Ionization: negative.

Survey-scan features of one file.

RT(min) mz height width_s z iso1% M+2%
10.17 174.867 1.5e1 17 - - -
10.19 260.816 9.1e0 8 - - -
10.19 677.690 3.0e0 13 - - -
10.20 190.889 8.8e0 8 - - -
10.22 192.895 8.1e0 9 - - -
10.22 265.146 6.1e0 4 - - -
10.24 164.897 3.2e1 22 - - -
10.26 725.384 2.0e1 10 - - -
10.26 144.897 1.8e1 12 - - -
10.26 307.795 7.1e0 12 - - -
10.26 101.929 4.1e0 5 - - -
10.27 302.783 8.0e0 9 - - -
10.29 344.860 1.9e1 15 - - -
10.29 869.486 6.1e0 6 - - -
10.29 767.390 5.1e0 8 - - -
10.31 176.863 1.1e1 9 - - -
10.32 256.830 7.1e0 8 - - -
10.32 220.825 6.4e0 9 - - -
10.34 145.898 1.5e1 50 - - -
10.34 146.938 1.1e1 10 - - -
10.34 973.341 4.1e0 8 - - -
10.36 100.934 2.6e1 53 - - -
10.36 102.931 8.9e0 9 - - -
10.37 216.864 5.2e0 9 - - -
10.39 164.898 2.5e1 4 - - -
10.39 188.893 8.1e0 11 - - -
10.39 127.929 6.1e0 10 - - -
10.41 807.458 1.9e1 5 - - -
10.41 340.857 1.1e1 14 - - -
10.41 475.248 7.1e0 9 - - -
10.43 140.900 1.7e1 14 - - -
10.43 148.905 1.4e1 7 - - -
10.43 219.828 7.1e0 7 - - -
10.44 160.894 4.2e1 22 - - -
10.44 305.780 8.1e0 14 - - -
10.46 158.892 2.3e1 9 - - -
10.46 220.833 1.2e1 10 - - -
10.46 134.899 4.1e0 11 - - -
10.48 164.896 2.2e1 5 - - -
10.48 485.280 6.1e0 8 - - -
10.49 159.893 3.6e1 20 - - -
10.49 137.008 1.6e1 53 - - -
10.49 248.934 7.4e0 10 - - -
10.51 161.897 2.6e1 57 - - -
10.51 594.267 1.8e1 14 - - -
10.51 291.197 5.1e0 7 - - -
10.53 142.899 1.3e1 19 - - -
10.54 247.943 7.1e0 10 - - -
10.54 101.932 5.3e0 16 - - -
10.58 474.269 4.3e1 11 - - -
10.58 316.871 7.6e0 7 - - -
10.60 159.896 3.7e1 57 - - -
10.60 262.816 8.1e0 7 - - -
10.60 222.817 3.0e0 10 - - -
10.61 158.891 2.2e1 10 - - -
10.63 174.864 1.8e1 20 - - -
10.63 270.870 1.2e1 8 - - -
10.63 188.887 8.1e0 10 - - -
10.63 529.707 4.1e0 11 - - -
10.66 250.942 9.1e0 9 - - -
10.68 164.895 2.6e1 21 - - -
10.68 941.488 1.3e1 10 - - -
10.68 296.787 4.1e0 8 - - -
10.70 418.973 2.5e1 16 - - -
10.70 188.893 5.6e0 6 - - -
10.70 999.558 5.1e0 15 - - -
10.70 168.992 3.0e0 10 - - -
10.71 823.458 1.3e1 6 - - -
10.71 102.933 8.3e0 8 - - -
10.71 299.785 3.0e0 9 - - -
10.73 305.780 8.1e0 6 - - -
10.73 186.888 5.1e0 16 - - -
10.75 114.933 8.1e0 7 - - -
10.75 199.855 6.1e0 13 - - -
10.77 161.893 2.2e1 8 - - -
10.77 418.781 5.6e0 7 - - -
10.77 103.922 4.1e0 8 - - -
10.78 751.391 1.2e1 7 - - -
10.80 113.927 5.0e0 18 - - -
10.82 159.892 3.5e1 6 - - -
10.82 188.883 9.3e0 8 - - -
10.82 118.930 7.1e0 5 - - -
10.82 237.878 3.0e0 11 - - -
10.83 140.898 1.4e1 28 - - -
10.83 184.890 9.1e0 4 - - -
10.83 129.924 4.9e0 6 - - -
10.85 751.410 1.5e1 7 - - -
10.87 100.937 2.2e1 5 - - -
10.88 156.897 3.0e1 7 - - -
10.90 143.897 1.4e1 17 - - -
10.90 145.901 1.2e1 9 - - -
10.90 316.865 5.1e0 6 - - -
10.92 144.897 1.8e1 23 - - -
10.92 158.893 1.5e1 6 - - -
10.92 265.150 1.0e1 9 - - -
10.92 340.864 8.1e0 9 - - -
10.95 112.985 1.3e1 40 - - -
10.95 114.938 7.9e0 12 - - -
10.95 306.779 7.1e0 10 - - -
10.95 192.888 6.1e0 16 - - -
10.97 250.939 6.1e0 16 - - -
10.99 342.855 1.1e1 7 - - -
10.99 145.896 7.1e0 7 - - -
10.99 644.657 4.1e0 10 - - -
11.00 981.516 5.2e1 8 1 65 -
11.00 146.932 1.4e1 7 - - -
11.00 176.862 9.9e0 12 - - -
11.02 144.923 1.4e1 14 - - -
11.02 142.899 9.4e0 15 - - -
11.02 300.795 5.1e0 7 - - -
11.02 104.930 4.1e0 11 - - -
11.04 1027.543 5.4e0 7 - - -
11.04 401.804 4.1e0 6 - - -
11.05 161.893 1.9e1 9 - - -
11.05 174.865 1.6e1 41 - - -
11.07 137.011 1.6e1 31 - - -
11.07 148.903 1.3e1 15 - - -
11.07 302.794 8.1e0 10 - - -
11.07 186.933 4.1e0 9 - - -
11.09 270.865 1.1e1 5 - - -
11.11 190.889 1.3e1 58 - - -
11.11 145.902 1.2e1 11 - - -
11.11 345.857 5.1e0 11 - - -
11.12 146.898 2.4e1 10 - - -
11.12 117.928 2.0e1 59 - - -
11.14 809.473 4.1e0 9 - - -
11.16 476.283 2.0e1 10 - - -
11.17 265.153 1.8e1 4 - - -
11.17 144.929 1.2e1 9 - - -
11.19 564.324 2.7e1 9 - - -
11.19 577.271 1.7e1 15 - - -
11.19 102.950 9.2e0 10 - - -
11.19 118.929 9.1e0 5 - - -
11.24 143.899 1.5e1 9 - - -
11.24 291.197 1.0e1 8 - - -
11.26 368.981 5.7e0 16 - - -
11.26 501.736 3.0e0 7 - - -
11.28 184.894 9.1e0 11 - - -
11.28 125.932 7.1e0 9 - - -
11.29 137.008 2.0e1 36 - - -
11.31 248.939 1.2e1 6 - - -
11.31 114.937 8.1e0 8 - - -
11.31 379.792 3.0e0 8 - - -
11.33 567.282 1.0e1 8 - - -
11.34 342.855 8.1e0 8 - - -
11.38 162.893 5.3e1 83 - - -
11.38 209.920 3.0e0 7 - - -
11.39 158.893 2.0e1 6 - - -
11.39 114.932 9.1e0 7 - - -
11.39 129.940 6.1e0 5 - - -
11.39 217.834 5.7e0 11 - - -
11.39 113.928 4.1e0 16 - - -
11.41 146.899 2.0e1 11 - - -
11.41 102.953 6.1e0 20 - - -
11.43 140.901 1.8e1 18 - - -
11.43 144.927 1.3e1 7 - - -
11.45 564.324 2.0e1 8 - - -
11.45 134.891 5.1e0 16 - - -
11.46 596.305 7.1e0 7 - - -
11.48 188.884 8.1e0 10 - - -
11.50 112.984 1.4e1 21 - - -
11.50 997.543 1.2e1 11 - - -
11.50 1045.591 5.1e0 6 - - -
11.51 1043.536 9.1e0 5 - - -
11.53 324.756 5.1e0 4 - - -
11.55 595.291 2.8e1 7 - - -
11.55 982.546 2.3e1 9 - - -
11.55 981.558 1.7e1 15 - - -
11.55 145.903 8.4e0 15 - - -
11.55 127.928 5.1e0 6 - - -
11.58 178.883 5.1e0 7 - - -
11.58 199.848 4.1e0 12 - - -
11.60 344.860 1.1e1 13 - - -
11.62 160.893 3.6e1 58 - - -
11.62 164.892 2.0e1 6 - - -
11.62 270.862 1.0e1 16 - - -
11.62 1027.569 9.1e0 9 - - -
11.62 260.828 8.8e0 11 - - -
11.62 104.930 5.1e0 10 - - -
11.62 134.891 5.1e0 16 - - -
11.63 118.929 6.1e0 7 - - -
11.65 156.897 2.5e1 34 - - -
11.65 114.935 9.1e0 11 - - -
11.65 306.778 5.1e0 7 - - -
11.67 146.898 2.1e1 15 - - -
11.67 420.789 7.1e0 9 - - -
11.67 187.885 6.1e0 10 - - -
11.68 148.902 8.6e0 24 - - -
11.68 217.823 5.4e0 7 - - -
11.70 531.719 5.1e0 11 - - -
11.73 112.988 1.3e1 16 - - -
11.75 117.928 2.3e1 57 - - -
11.75 505.257 2.1e1 11 - - -
11.75 104.931 5.8e0 8 - - -
11.77 485.287 1.5e1 21 - - -
11.77 142.899 1.1e1 14 - - -
11.77 267.142 9.1e0 8 - - -
11.77 176.856 7.1e0 9 - - -
11.79 337.215 1.0e1 7 - - -
11.79 101.936 7.1e0 5 - - -
11.80 485.281 1.8e1 11 - - -
11.82 144.925 1.9e1 11 - - -
11.82 174.869 1.5e1 23 - - -
11.82 143.900 1.3e1 15 - - -
11.82 140.903 1.2e1 12 - - -
11.82 148.926 5.5e0 8 - - -
11.84 791.473 3.8e1 9 1 50 -
11.84 159.894 3.7e1 46 - - -
11.84 176.864 1.0e1 9 - - -
11.85 342.855 1.2e1 8 - - -
11.85 320.749 7.1e0 6 - - -
11.87 159.896 2.9e1 11 - - -
11.87 999.558 1.0e1 12 - - -
11.87 337.209 9.1e0 5 - - -
11.89 713.215 7.1e0 16 - - -
11.90 937.504 1.1e1 9 - - -
11.90 1010.804 4.1e0 7 - - -
11.92 161.897 2.1e1 23 - - -
11.92 938.474 8.1e0 5 - - -
11.92 190.925 4.1e0 15 - - -
11.94 145.896 8.9e0 9 - - -
11.94 187.889 6.5e0 12 - - -
11.96 192.923 3.0e0 9 - - -
11.97 340.864 1.3e1 11 - - -
11.99 485.294 1.3e1 12 - - -
11.99 190.888 1.2e1 7 - - -
11.99 837.493 5.1e0 7 - - -
11.99 833.488 4.1e0 9 - - -
11.99 885.470 3.0e0 10 - - -
12.01 368.969 8.1e0 7 - - -
12.01 125.928 5.9e0 7 - - -
12.01 999.545 5.1e0 8 - - -
12.01 104.931 4.1e0 14 - - -
12.02 178.891 4.1e0 5 - - -
12.07 137.008 1.6e1 15 - - -
12.07 145.902 1.3e1 11 - - -
12.07 337.198 6.4e0 11 - - -
12.09 876.385 2.3e1 4 - - -
12.09 146.904 1.9e1 13 - - -
12.09 101.930 6.3e0 7 - - -
12.09 790.192 5.1e0 6 - - -
12.11 793.402 4.4e1 9 - - -
12.11 747.399 2.7e1 8 - - -
12.13 162.896 3.5e1 11 - - -
12.13 921.375 2.2e1 9 - - -
12.13 794.417 2.1e1 4 - - -
12.14 892.404 1.5e1 4 - - -
12.14 265.152 1.1e1 5 - - -
12.14 118.928 8.1e0 5 - - -
12.14 134.890 5.1e0 9 - - -
12.14 925.212 4.1e0 9 - - -
12.16 144.897 1.2e1 9 - - -
12.16 140.900 1.1e1 18 - - -
12.16 836.439 6.1e0 7 - - -
12.18 158.893 2.6e1 12 - - -
12.18 137.011 1.1e1 11 - - -
12.19 100.934 2.6e1 13 - - -
12.19 542.719 4.1e0 9 - - -
12.23 174.864 1.8e1 8 - - -
12.23 1059.594 1.1e1 6 - - -
12.23 297.240 9.1e0 6 - - -
12.23 262.826 7.1e0 12 - - -
12.24 118.931 7.1e0 12 - - -
12.28 1013.586 1.9e1 9 - - -
12.30 146.899 1.9e1 24 - - -
12.30 368.985 6.1e0 11 - - -
12.31 144.924 2.1e1 24 - - -
12.31 137.007 1.5e1 8 - - -
12.31 297.246 1.1e1 10 - - -
12.31 168.992 4.1e0 8 - - -
12.33 143.897 1.1e1 4 - - -
12.35 161.896 1.6e1 11 - - -
12.35 199.853 4.1e0 8 - - -
12.38 174.866 1.4e1 21 - - -
12.40 189.850 4.1e0 8 - - -
12.41 146.932 1.3e1 7 - - -
12.41 311.167 9.1e0 17 - - -
12.41 999.565 4.0e0 5 - - -
12.43 143.900 8.7e0 8 - - -
12.43 114.937 7.1e0 8 - - -
12.45 140.897 9.1e0 8 - - -
12.47 100.935 2.9e1 41 - - -
12.47 134.891 6.1e0 15 - - -
12.48 156.892 1.4e1 9 - - -
12.48 713.169 5.9e0 8 - - -
12.48 113.925 5.1e0 8 - - -
12.50 159.892 2.1e1 7 - - -
12.50 137.012 1.3e1 15 - - -
12.53 345.866 5.1e0 13 - - -
12.55 164.897 1.5e1 13 - - -
12.55 168.991 5.1e0 6 - - -
12.55 851.457 3.0e0 6 - - -
12.57 140.903 1.1e1 14 - - -
12.59 160.893 2.3e1 16 - - -
12.59 144.921 2.3e1 13 - - -
12.59 1043.587 1.2e1 8 - - -
12.59 309.175 1.1e1 13 - - -
12.59 178.845 4.1e0 8 - - -
12.60 162.894 3.5e1 30 - - -
12.60 117.925 1.6e1 5 - - -
12.60 547.152 9.5e0 8 - - -
12.60 118.930 6.1e0 10 - - -
12.62 1041.578 4.7e1 6 - - -
12.62 1042.557 2.0e1 7 - - -
12.62 145.901 9.1e0 11 - - -
12.62 127.933 8.1e0 8 - - -
12.62 277.208 7.1e0 10 - - -
12.62 136.890 4.1e0 17 - - -
12.64 159.896 1.6e1 7 - - -
12.64 996.584 1.3e1 7 - - -
12.64 311.165 9.1e0 7 - - -
12.64 148.904 8.1e0 6 - - -
12.65 137.008 1.6e1 17 - - -
12.65 344.856 1.4e1 8 - - -
12.65 279.165 6.1e0 10 - - -
12.67 125.933 8.1e0 11 - - -
12.69 161.896 1.6e1 20 - - -
12.69 118.926 9.1e0 12 - - -
12.70 176.856 7.1e0 10 - - -
12.72 429.806 7.1e0 13 - - -
12.72 134.893 6.1e0 11 - - -
12.76 999.557 1.0e1 6 - - -
12.76 142.898 1.0e1 11 - - -
12.76 1000.548 8.1e0 5 - - -
12.77 340.861 1.2e1 28 - - -
12.77 144.928 1.2e1 8 - - -
12.79 262.815 7.1e0 5 - - -
12.81 146.898 1.3e1 18 - - -
12.82 806.460 1.6e1 5 - - -
12.82 713.194 8.1e0 7 - - -
12.82 323.869 5.1e0 5 - - -
12.84 805.486 4.6e1 6 - - -
12.84 851.490 3.9e1 9 - - -
12.84 342.850 1.1e1 19 - - -
12.84 143.899 1.1e1 15 - - -
12.84 344.851 9.1e0 7 - - -
12.84 825.440 6.1e0 7 - - -
12.87 118.930 8.1e0 5 - - -
12.87 187.890 6.1e0 13 - - -
12.89 160.895 2.2e1 12 - - -
12.89 159.895 2.1e1 32 - - -
12.89 309.175 9.7e0 8 - - -
12.93 445.233 2.1e1 9 - - -
12.93 137.009 1.4e1 19 - - -
12.94 176.859 7.1e0 10 - - -
12.96 445.242 2.6e1 8 - - -
12.96 158.895 1.4e1 7 - - -
12.96 102.935 1.2e1 11 - - -
12.96 114.937 9.1e0 11 - - -
12.98 145.927 6.9e0 7 - - -
12.98 187.885 5.1e0 9 - - -
12.99 311.169 3.2e1 17 - - -
13.01 486.292 1.5e1 15 - - -
13.03 146.927 8.1e0 7 - - -
13.03 101.936 7.1e0 21 - - -
13.03 154.945 7.1e0 8 - - -
13.06 637.156 6.1e0 6 - - -
13.08 160.893 2.4e1 16 - - -
13.08 562.708 6.1e0 10 - - -
13.08 125.926 6.1e0 12 - - -
13.10 161.894 2.2e1 7 - - -
13.10 174.863 1.4e1 8 - - -
13.11 485.281 2.7e1 8 - - -
13.11 118.926 9.1e0 16 - - -
13.11 189.859 8.1e0 8 - - -
13.13 571.286 2.7e1 10 - - -
13.13 144.899 1.3e1 7 - - -
13.15 299.251 8.1e0 13 - - -
13.18 143.899 7.1e0 9 - - -
13.20 156.898 1.6e1 10 - - -
13.20 269.211 3.0e0 9 - - -
13.21 518.968 3.2e1 10 - - -
13.21 311.173 2.5e1 9 - - -
13.21 102.934 1.1e1 12 - - -
13.21 168.988 5.5e0 8 - - -
13.23 140.900 1.0e1 9 - - -
13.23 118.923 7.1e0 9 - - -
13.27 270.869 8.1e0 4 - - -
13.27 184.889 6.1e0 9 - - -
13.28 144.925 2.1e1 22 - - -
13.28 101.928 6.3e0 7 - - -
13.32 114.934 1.0e1 5 - - -
13.32 537.176 8.1e0 11 - - -
13.33 340.860 1.4e1 18 - - -
13.33 125.931 9.1e0 17 - - -
13.35 162.894 3.2e1 65 - - -
13.35 144.920 2.4e1 11 - - -
13.35 763.487 4.0e0 11 - - -
13.40 174.866 1.3e1 14 - - -
13.40 819.503 6.1e0 9 - - -
13.42 117.928 2.1e1 29 - - -
13.42 160.890 1.9e1 6 - - -
13.42 189.849 4.1e0 9 - - -
13.44 309.177 5.4e1 16 - - -
13.47 368.976 5.1e0 10 - - -
13.49 485.289 2.6e1 22 - - -
13.49 357.858 3.0e0 10 - - -
13.50 156.898 2.1e1 13 - - -
13.52 137.009 1.5e1 18 - - -
13.52 184.890 7.1e0 9 - - -
